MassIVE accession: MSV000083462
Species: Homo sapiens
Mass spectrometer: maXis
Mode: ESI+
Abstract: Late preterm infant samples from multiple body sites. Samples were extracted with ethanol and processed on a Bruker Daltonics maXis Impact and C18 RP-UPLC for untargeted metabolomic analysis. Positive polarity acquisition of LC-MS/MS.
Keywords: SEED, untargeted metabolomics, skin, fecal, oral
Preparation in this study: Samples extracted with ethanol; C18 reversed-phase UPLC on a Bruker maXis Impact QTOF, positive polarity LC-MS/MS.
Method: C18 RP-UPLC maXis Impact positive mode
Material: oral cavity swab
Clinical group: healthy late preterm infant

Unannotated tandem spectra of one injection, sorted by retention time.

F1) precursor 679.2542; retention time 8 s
     mass   rel_int
 337.1055        44
 338.1092         9
 365.1362       100
 366.1394        23
 367.1431         3

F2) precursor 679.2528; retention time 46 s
     mass   rel_int
 337.1061        43
 338.1092        12
 365.1365       100
 366.1395        18
 367.1418         5

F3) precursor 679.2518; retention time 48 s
     mass   rel_int
 337.1052        55
 338.1088         9
 339.1131         2
 365.0382         2
 365.1367       100
 366.1381        29
 367.1430         5

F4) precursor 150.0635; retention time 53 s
     mass   rel_int
  77.0402        21
  78.9984         3
  95.0488        36
 105.0356       100
 106.0402         6

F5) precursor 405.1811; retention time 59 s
     mass   rel_int
 105.0331         7
 143.1072         3
 149.0603         3
 159.0325         2
 163.0758         3
 181.0537         7
 199.0654        40
 200.0674         3
 217.0752       100
 218.0784         7
 227.0587         8
 235.0859        39
 245.0704        80
 246.0730         7
 263.0813        40
 264.0871         3
 323.1511         2
 341.1655         5

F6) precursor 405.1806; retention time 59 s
     mass   rel_int
 105.0333         3
 145.0168         2
 149.0602         4
 173.0502         2
 181.0538         8
 191.0594         2
 199.0645        40
 200.0674         5
 217.0755       100
 218.0798        10
 227.0611        12
 235.0866        35
 236.0885         3
 245.0714        71
 246.0755         8
 263.0808        38
 264.0883         4
 341.1643         3

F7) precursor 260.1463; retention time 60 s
     mass   rel_int
 100.0375         6
 105.0361         8
 109.0422         5
 118.0480        17
 125.0953         9
 127.0078         6
 127.0530         9
 143.1071        10
 144.0622        10
 144.9969         6
 151.0715         6
 159.0337         7
 162.0800        11
 163.0039         5
 171.0870       100
 172.0906         5
 173.0491         6
 180.0922        44
 181.0554         9
 199.0646        18
 217.0758        52
 235.0863        12

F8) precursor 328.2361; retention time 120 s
     mass   rel_int
 105.0340        33
 149.0609       100
 179.0036         7
 215.0249        10
 217.0373         7
 235.0482         5

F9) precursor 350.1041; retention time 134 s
     mass   rel_int
 105.0344        20
 125.0628        17
 126.0650         6
 138.0327         5
 139.0420         7
 153.0566        85
 154.0613        51
 155.0659        15
 156.0669         5
 170.0571         8
 185.0560         6
 185.0826       100
 186.0858        50
 187.0865        10
 197.0142         7
 215.0235         9

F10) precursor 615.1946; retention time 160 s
     mass   rel_int
 301.0760        13
 303.0716         2
 327.7154         2
 337.1084       100
 338.1112        19
 339.1175         3

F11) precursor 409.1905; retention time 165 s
     mass   rel_int
 105.0385         4
 106.0295         7
 109.0309         6
 124.0395        14
 141.0577         5
 203.0539        11
 229.1221        10
 268.0853        15
 391.1965        20
 392.1969         9
 409.1901       100

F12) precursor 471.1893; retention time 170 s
     mass   rel_int
 105.0355        11
 185.0438        11
 199.0329         6
 215.0266         6
 219.0671         8
 233.0749        10
 234.0882        29
 235.0906        12
 259.0916         9
 261.1128        22
 283.1552         8
 337.1016         5
 441.1789         6
 471.1912       100

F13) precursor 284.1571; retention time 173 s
     mass   rel_int
  95.0519        10
  99.0431        11
 105.0347        21
 145.1021        10
 197.0138        20
 215.0230        28
 233.0494         9
 265.1448       100
 266.1428        13
 282.1380         9
 284.1592        16

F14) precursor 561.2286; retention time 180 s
     mass   rel_int
 213.0452        12
 231.0566        48
 232.0601         5
 249.0684        85
 250.0718         8
 337.1086        17
 338.1116         2
 387.1375       100
 388.1415        16
 389.1454         5
 405.1470         5
 527.1661         4

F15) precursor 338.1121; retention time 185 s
     mass   rel_int
 105.0341        46
 163.0758        43
 164.9897        40
 215.0283        40
 215.0613        35
 235.0869        31
 338.1120       100

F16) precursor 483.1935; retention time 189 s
     mass   rel_int
 105.0340         5
 149.0606         8
 151.0399         4
 175.0784         6
 181.0524        17
 187.0788         7
 195.1003         4
 205.0901         9
 207.1064        10
 215.0241         5
 219.1033         4
 233.0803         4
 261.1177         8
 265.1054         8
 267.1616         7
 277.1042         5
 282.1367         4
 325.1009         4
 337.1070         4
 407.0600         4
 481.2695       100

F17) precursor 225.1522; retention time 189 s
     mass   rel_int
  79.0556         7
  81.0687         5
  91.0552         5
  93.0694         6
  95.0499         8
 105.0361        14
 105.0729        10
 107.0851        11
 109.0649         7
 111.0453        14
 116.0739        12
 119.0859         5
 121.0305       100
 123.0830        13
 131.0875         6
 133.1031         5
 149.0990        11
 151.1105         9
 165.0576        42
 179.0045         5
 203.0321         6
 215.0269         7

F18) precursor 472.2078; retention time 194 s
     mass   rel_int
 149.0619        14
 171.0965         6
 191.0428         6
 211.1326         6
 225.0912         6
 229.0825         6
 233.0816         9
 247.0916        11
 251.1289         8
 258.0866         6
 259.0897         5
 261.1126        18
 265.1033         7
 265.1440        14
 275.0881        12
 353.1167         6
 390.2360        12
 426.1960        11
 454.1989        48
 455.1988        20
 470.2183         5
 472.2086       100

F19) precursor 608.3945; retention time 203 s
     mass   rel_int
  89.0618        10
 133.0881        16
 177.1147         7
 267.1610       100
 268.1651        13
 301.1361         4
 363.1465         2
 365.1426        13
 365.1986         2
 366.1447         3
 591.3696         3

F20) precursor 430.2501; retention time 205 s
     mass   rel_int
  81.0720         5
  99.0460         5
 102.0934         5
 105.0365         6
 115.0404        10
 123.1188        17
 149.0631         5
 159.0671        30
 163.0796         2
 216.1261       100
 217.1295        10
 242.1422         7
 243.1450         3
 245.0743         7
 247.0871         3
 263.0844         8
 283.1303         2
 299.1259         5
 301.1068         3
 301.1312         5
 319.1100         9
 430.2532         9

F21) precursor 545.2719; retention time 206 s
     mass   rel_int
 227.0637         4
 233.0800         4
 245.0738         8
 245.1420         3
 247.1047         3
 263.0846        15
 267.1608         5
 285.1349       100
 286.1373         9
 287.1134         4
 301.1003        19
 301.1410         2
 302.1007         2
 303.1281         3
 319.1109        45
 320.1148         6
 337.1100        31
 338.1142         5
 545.2737         9

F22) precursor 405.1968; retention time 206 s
     mass   rel_int
 105.0353         4
 123.0480         4
 131.0505         5
 133.0655         4
 149.0621         5
 161.0614         6
 163.0770        11
 167.0728       100
 168.0764         9
 177.0929         3
 181.0891         5
 191.0724         4
 193.0891         8
 207.1054         3
 217.0849         5
 219.1056         6
 221.0797         3
 229.0791         3
 233.0802         3
 245.0753         5
 267.0567         3
 285.0744         3

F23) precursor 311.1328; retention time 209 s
     mass   rel_int
  93.0705         4
  95.0528         4
 105.0363        41
 125.0605         3
 135.0828         6
 137.0977         5
 149.0621       100
 153.0940         4
 163.0782         3
 175.1202         3
 177.0965         4
 197.0181         3
 211.0815         9
 219.0849         4
 223.0773         4
 225.0933         4
 229.0797         6
 230.1217         4
 237.0954        16
 247.0889         9
 251.1110         4
 309.1705        25

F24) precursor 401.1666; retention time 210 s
     mass   rel_int
 125.0980         4
 163.0784         4
 167.0730        12
 211.0976       100
 212.1012        13
 217.0892        13
 227.0635         5
 229.0942        15
 231.0899         5
 245.0734         8
 247.1061        13
 249.0939        12
 261.0446         6
 263.0840         9
 315.0939         9
 330.1147         5
 337.1652        12
 355.1741        10
 373.1830         4
 383.1696        19
 384.1702         4
 399.1956         7

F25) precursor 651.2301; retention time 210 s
     mass   rel_int
 181.0509         3
 263.0849         5
 289.0984         2
 307.1551         4
 337.1100       100
 337.1677         3
 338.1137        21
 339.1169         3
 367.2130         2
 415.1726         2
 460.2002         3
 465.1867        14
 466.1874         5
 467.2013         3
 469.2182         3

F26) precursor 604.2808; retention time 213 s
     mass   rel_int
 181.0526        37
 185.0825        16
 227.0610        14
 245.0748        38
 255.0887        15
 259.0939        10
 261.1130         9
 263.0853       100
 263.1277        18
 264.0891        11
 265.1426        55
 266.1488        13
 291.1282        32
 305.1456        10
 307.1556        49
 337.1106        47
 365.0994        11
 365.1440        81
 365.1989        14
 415.1708        98
 416.1759        13
 569.2156        15

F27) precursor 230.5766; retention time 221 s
     mass   rel_int
  77.0406         7
  95.0516        11
 100.9927         3
 105.0361        94
 106.0390         9
 117.0046         4
 119.0040         3
 137.0140         2
 145.0193         4
 149.0627        42
 150.0661         6
 160.9941        17
 163.0302         7
 179.0051        46
 180.0079         4
 181.0421         4
 197.0162        67
 198.0198         5
 215.0267       100
 216.0309         8
 219.0218         2

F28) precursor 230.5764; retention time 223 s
     mass   rel_int
  77.0411         9
  95.0516        10
 100.9933         2
 105.0362       100
 106.0393         9
 117.0036         3
 119.0043         3
 145.0199         3
 149.0628        42
 150.0664         8
 160.9945        16
 163.0311         7
 179.0055        36
 180.0090         3
 181.0419         4
 197.0164        66
 198.0205         5
 215.0270        91
 216.0309         7

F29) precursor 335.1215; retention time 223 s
     mass   rel_int
  95.0514         3
 105.0358        92
 106.0393         7
 145.0201         9
 149.0630        20
 160.9943        11
 163.0311        21
 179.0052        22
 181.0420        14
 197.0162        39
 207.0582        16
 215.0270        59
 216.0301         5
 225.0687        11
 230.0749       100
 231.0774         4
 233.0378         4
 249.0484         7
 267.0594        37
 268.0632         4
 285.0703        53
 286.0738         6

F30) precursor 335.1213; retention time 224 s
     mass   rel_int
  95.0510         4
 105.0359       100
 106.0392         8
 145.0195         9
 149.0629        20
 150.0662         4
 160.9948        12
 163.0311        22
 179.0052        24
 181.0419        14
 197.0161        39
 207.0580        13
 215.0269        65
 216.0298         4
 225.0694         9
 230.0748        81
 233.0380         4
 249.0477         5
 267.0588        31
 268.0630         4
 285.0699        49
 286.0731         6

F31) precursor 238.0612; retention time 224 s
     mass   rel_int
  77.0408        11
  91.0561         3
  95.0514        14
 105.0363       100
 105.0702         4
 106.0416         7
 107.0870         3
 115.0565         3
 133.1030         6
 148.9919         3
 149.0631        16
 150.9887        48
 151.9887         5
 163.0320         3
 163.0772         5
 168.9981        26
 171.0007         4
 177.0027         3
 194.9763         3
 197.0170         3
 212.9885        14
 231.0019         4

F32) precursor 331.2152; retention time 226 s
     mass   rel_int
 105.0358        14
 149.0624        40
 150.0654         4
 163.0320         1
 179.0066         3
 181.0440         1
 197.0159         1
 215.0267         3
 229.0812         1
 230.0760         2
 247.0872         1
 267.0574         1
 285.0716         1
 329.1995         4
 331.2154       100

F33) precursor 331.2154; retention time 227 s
     mass   rel_int
 105.0357        20
 106.0410         2
 149.0629        60
 150.0662         7
 163.0312         1
 181.0543         1
 197.0149         1
 215.0255         2
 285.0698         1
 329.1982         5
 331.2148       100

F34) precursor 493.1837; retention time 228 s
     mass   rel_int
 197.0168         4
 215.0271         6
 233.0826         3
 251.1672         3
 257.1099         3
 267.0601         8
 267.1241         6
 275.1217         3
 281.1393         6
 281.1762         4
 283.0908        19
 283.1547         5
 284.0944         4
 285.0689        19
 301.1011       100
 302.1035        14
 303.0360         7
 303.1068         4
 319.1115        33
 320.1150         4
 324.1118         3
 493.1832         3

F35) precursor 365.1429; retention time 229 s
     mass   rel_int
 105.0361        16
 145.1022         7
 149.0624         7
 161.1005         7
 179.0058         9
 187.0836         6
 197.0156        21
 215.0267        19
 233.1181         7
 243.1026        11
 247.0895         7
 251.1302       100
 252.1328         7
 265.1461        11
 267.0577        11
 285.0689        10
 293.1414        20
 309.1724        14
 347.1914         8
 349.2058        51
 363.2194         9
 365.1432        62

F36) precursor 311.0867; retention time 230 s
     mass   rel_int
  92.0515        20
 108.0465        36
 109.0493         2
 110.0617         3
 125.0604         2
 127.0523         4
 141.0556         4
 149.0629         2
 154.0642         9
 155.0719         8
 156.0144        40
 156.0798       100
 157.0172         3
 157.0823         7
 173.0613         7
 218.0266         8
 230.0838         4
 245.1077        12
 311.0868        20

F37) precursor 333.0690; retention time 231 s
     mass   rel_int
 105.0358        30
 149.0628       100
 150.0657        10
 160.9949         4
 163.0768         3
 179.0048         5
 191.0655         2
 197.0162         9
 209.0732         4
 210.0766         2
 215.0270        17
 235.0941         2
 285.0695         4
 331.2132         3
 333.0711        10

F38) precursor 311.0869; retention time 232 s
     mass   rel_int
  92.0516        23
  93.0566         2
 108.0466        40
 109.0499         3
 110.0624         3
 125.0610         4
 127.0528         4
 141.0561         4
 154.0642        11
 155.0717         8
 156.0147        40
 156.0799       100
 157.0175         3
 157.0824         7
 173.0619         8
 218.0272         8
 230.0844         5
 245.1078        11
 311.0868        16

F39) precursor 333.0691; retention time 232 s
     mass   rel_int
 105.0360        32
 106.0402         2
 149.0626       100
 150.0655         8
 179.0052         5
 181.0526         5
 197.0150         8
 209.0757         3
 215.0269        12
 267.0639         3
 285.0666         4
 331.1569         2
 331.2138         2
 333.0699         5

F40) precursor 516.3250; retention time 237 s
     mass   rel_int
  89.0632         7
 102.0689         7
 105.0343         7
 133.0885        13
 177.1138         7
 179.0037         7
 215.0274         5
 233.0829        19
 249.1492         6
 259.0879         5
 267.0655         7
 277.1003         9
 285.0711         9
 285.1024         5
 291.0870         6
 303.1680         5
 305.1414       100
 306.1410        22
 307.1515         9
 307.1898         8
 309.1737         6
 337.1127         6

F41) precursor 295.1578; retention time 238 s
     mass   rel_int
  97.0693         6
 105.0351        18
 105.0734         8
 107.0880         8
 109.0676         6
 135.0831        10
 149.0617         6
 157.1081         7
 160.9984         8
 179.0052        25
 197.0159        46
 201.0240         7
 211.0814        13
 215.0273        60
 217.0436         6
 239.0396         8
 247.0923         6
 257.0524         9
 259.0907        12
 275.0635        16
 293.1697        10
 295.1567       100

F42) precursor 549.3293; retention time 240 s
     mass   rel_int
 133.0874         4
 233.0824        17
 337.1107       100
 338.1128        18
 339.1198         3

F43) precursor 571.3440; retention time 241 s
     mass   rel_int
  73.0311         7
  89.0623        76
 102.0693        13
 133.0886        82
 144.0792        16
 155.1059         9
 166.0949         9
 177.1153        46
 181.0545         8
 221.1427        11
 233.0840        12
 243.0963        11
 261.1077        20
 267.0601         8
 285.0685        10
 287.0671        12
 331.1800         8
 337.1111        23
 361.1704         7
 365.1423       100
 366.1501        11
 385.1918        13

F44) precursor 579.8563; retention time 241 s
     mass   rel_int
  89.0620        86
 133.0877       100
 144.0795        36
 149.0641        14
 166.0938        16
 177.1140        36
 178.1230        14
 188.1077        22
 233.0893        15
 261.1074        21
 265.1484        30
 267.1333        14
 267.1603        71
 285.0700        21
 337.1105        61
 338.1158        13
 353.1971        12
 365.1439        25
 366.1419        21
 367.1563        18
 371.1214        23
 577.2756        12

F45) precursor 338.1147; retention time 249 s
     mass   rel_int
  97.0666        15
 105.0371        25
 107.0881        16
 121.1029        16
 136.0800        16
 149.0583        21
 149.0973        17
 151.0749        16
 160.9949        20
 163.0331        18
 197.0141        36
 211.0752        23
 215.0264        50
 267.0588        20
 285.0670        21
 336.1950        33
 338.1165       100

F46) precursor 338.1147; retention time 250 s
     mass   rel_int
 105.0352        38
 107.0495        22
 125.0635        18
 135.0833        19
 149.0616        26
 163.0804        20
 179.0087        22
 189.1300        21
 197.0155        34
 215.0281        70
 336.1944        41
 338.1157       100

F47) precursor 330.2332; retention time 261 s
     mass   rel_int
  97.0677         3
 105.0362        31
 107.0518         4
 121.1025         2
 123.0852         3
 125.0618        10
 127.1133         5
 149.0630       100
 149.0981         3
 150.0672         7
 163.1149         3
 181.1264         6
 191.1118         5
 197.0148         2
 209.1212        22
 295.1968         3

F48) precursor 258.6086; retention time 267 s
     mass   rel_int
  77.0403         3
  95.0510         3
 105.0358       100
 106.0398        10
 117.0038         2
 133.0206         3
 151.0306         3
 160.9944        12
 163.0788        28
 164.0824         2
 179.0046        25
 180.0093         4
 191.0601         3
 197.0159        56
 198.0201         5
 209.0738         3
 215.0267        77
 216.0305         4
 233.0402         6

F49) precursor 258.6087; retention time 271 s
     mass   rel_int
  77.0412         4
  95.0511         5
 105.0360        90
 106.0396        11
 112.9935         3
 131.0047         3
 133.0196         3
 151.0310         4
 160.9948        17
 163.0787        27
 164.0826         3
 179.0058        36
 180.0083         4
 191.0636         4
 193.0209         3
 197.0165        62
 198.0190         6
 211.0324         6
 215.0271       100
 216.0295         9
 229.0443         5
 233.0377         5

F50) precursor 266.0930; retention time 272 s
     mass   rel_int
  77.0411         8
  95.0508        10
 105.0360       100
 130.9819        14
 132.9760         6
 146.9768        11
 148.9935        21
 150.9873        76
 151.9887         7
 163.0798        23
 168.9976        35
 182.9776         6
 187.0075         6
 191.0196        13
 200.9879         7
 207.0330         5
 209.0296        32
 212.9893        15
 230.9996         5
 235.0089         6
 253.0207        29
 254.0229         5

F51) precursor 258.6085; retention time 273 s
     mass   rel_int
  77.0401         3
  95.0505         6
 105.0359       100
 106.0385         9
 112.9931         4
 115.0090         4
 133.0202         4
 151.0311         4
 160.9946        18
 163.0788        27
 164.0816         4
 179.0052        36
 180.0088         4
 193.0217         4
 197.0162        64
 198.0186         5
 209.0739         3
 211.0320         8
 215.0271        92
 216.0289         8
 229.0427         6
 233.0380         6

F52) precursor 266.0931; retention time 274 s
     mass   rel_int
  77.0402         7
  95.0511         5
 105.0363       100
 106.0388        14
 130.9829         7
 133.0222         6
 148.9915        18
 150.9869        63
 151.9889         7
 163.0795        11
 168.9986        33
 182.9774         8
 187.0095        10
 191.0204         7
 194.9761         7
 197.0148         5
 200.9924         7
 207.0364         5
 209.0302        24
 212.9885        22
 215.0312         6
 253.0206        25

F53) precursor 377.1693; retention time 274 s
     mass   rel_int
 105.0359        33
 133.0196         3
 149.0620         5
 151.0299         3
 160.9952         8
 163.0795         5
 179.0049        15
 191.0624         7
 197.0160        29
 197.0861         5
 209.0725        11
 215.0271        47
 216.0300         4
 233.0365         3
 249.1067         4
 255.0597         3
 258.1069       100
 259.1105         7
 295.0926        19
 296.0952         3
 313.1014        26
 314.1067         4

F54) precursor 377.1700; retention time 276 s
     mass   rel_int
 105.0359        23
 145.0735         8
 160.9945        10
 173.0525         4
 179.0056        23
 191.0633        11
 197.0165        44
 197.0877        23
 198.0195         3
 206.0930        11
 209.0729        11
 215.0272        67
 216.0303         4
 233.0384         5
 255.0599         5
 258.1073       100
 259.1104         7
 277.0808        10
 295.0918        50
 296.0948         8
 313.1025        26
 314.1046         4

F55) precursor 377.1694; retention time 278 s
     mass   rel_int
 105.0358        26
 145.0729        11
 154.0788         5
 160.9948        13
 173.0518         4
 179.0051        26
 191.0630        12
 197.0162        48
 197.0872        25
 206.0926        12
 209.0726        13
 215.0271        71
 216.0307         6
 233.0375         5
 255.0589         5
 258.1068       100
 259.1093         6
 277.0805        11
 295.0910        58
 296.0950         9
 313.1022        29
 314.1062         5

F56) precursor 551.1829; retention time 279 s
     mass   rel_int
 160.9935         7
 163.0787        15
 179.0059        16
 197.0166        36
 215.0271        64
 233.0389         5
 239.1329         7
 255.0593        12
 261.1142         6
 277.0788        10
 295.0911        78
 296.0952        11
 313.0596        19
 313.1022       100
 314.1042        17
 331.0681        99
 332.0721        19
 333.0661        32
 399.1205         5
 417.1278         8
 515.2061        13
 549.3085         5

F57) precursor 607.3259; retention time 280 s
     mass   rel_int
 247.0903         4
 261.1145         5
 262.1188         2
 269.1110         7
 277.2209         4
 287.1211         9
 351.1908         8
 352.1970         2
 365.1435         8
 366.1458        10
 367.1465         4
 367.2174         2
 369.2013        38
 370.2042         8
 387.2123       100
 388.2158        21
 389.2177         2
 607.3248         5

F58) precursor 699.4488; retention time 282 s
     mass   rel_int
 269.1107         2
 287.1211         5
 351.1899         5
 353.2370         2
 367.1753         2
 367.2164         3
 369.2013        65
 370.2055        14
 387.2125       100
 388.2153        21
 389.2174         3
 699.4463        17

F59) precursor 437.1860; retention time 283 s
     mass   rel_int
 105.0373         7
 117.0745        10
 133.1035         6
 149.0610         5
 163.1149         5
 165.0954         5
 175.1166         7
 235.1368         5
 249.0480         5
 249.1520         4
 257.1197         5
 293.1398         4
 317.1429        14
 347.2256         5
 377.1638        35
 378.1748         6
 417.2321         5
 417.2655         9
 434.2343         5
 435.1682         9
 435.2768       100
 437.1850        45

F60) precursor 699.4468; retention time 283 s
     mass   rel_int
 247.0871         2
 351.1928         4
 353.2336         6
 367.1818         4
 367.2143         4
 369.1035         3
 369.2021       100
 370.2037        20
 371.2106         2
 385.1928         4
 387.2114        62
 388.2169        12
 389.2184         3
 410.2264         3
 699.4478        10

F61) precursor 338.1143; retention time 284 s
     mass   rel_int
 105.0356        38
 123.0837        25
 149.0648        24
 150.9872        23
 167.0726        24
 179.0107        17
 197.0136        45
 209.0340        22
 215.0273       100
 245.0720        20
 249.1437        17
 267.1035        27
 281.1193        33
 285.1050        19
 338.1160        64

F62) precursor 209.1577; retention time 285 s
     mass   rel_int
  77.0415         6
  95.0509        11
 105.0362       100
 106.0392         4
 123.0847         3
 149.0620        48
 150.0646         4
 169.0748         4

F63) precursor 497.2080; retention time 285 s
     mass   rel_int
 117.0722         7
 131.0875         2
 133.1039         5
 157.1036         3
 163.0316         2
 175.1139         9
 215.0280         3
 257.1163         3
 259.0987        17
 261.1141       100
 262.1163        10
 285.0695         5
 317.1402         8
 377.1641        14
 378.1708         2
 437.1850        24
 438.1891         7
 497.2074        22
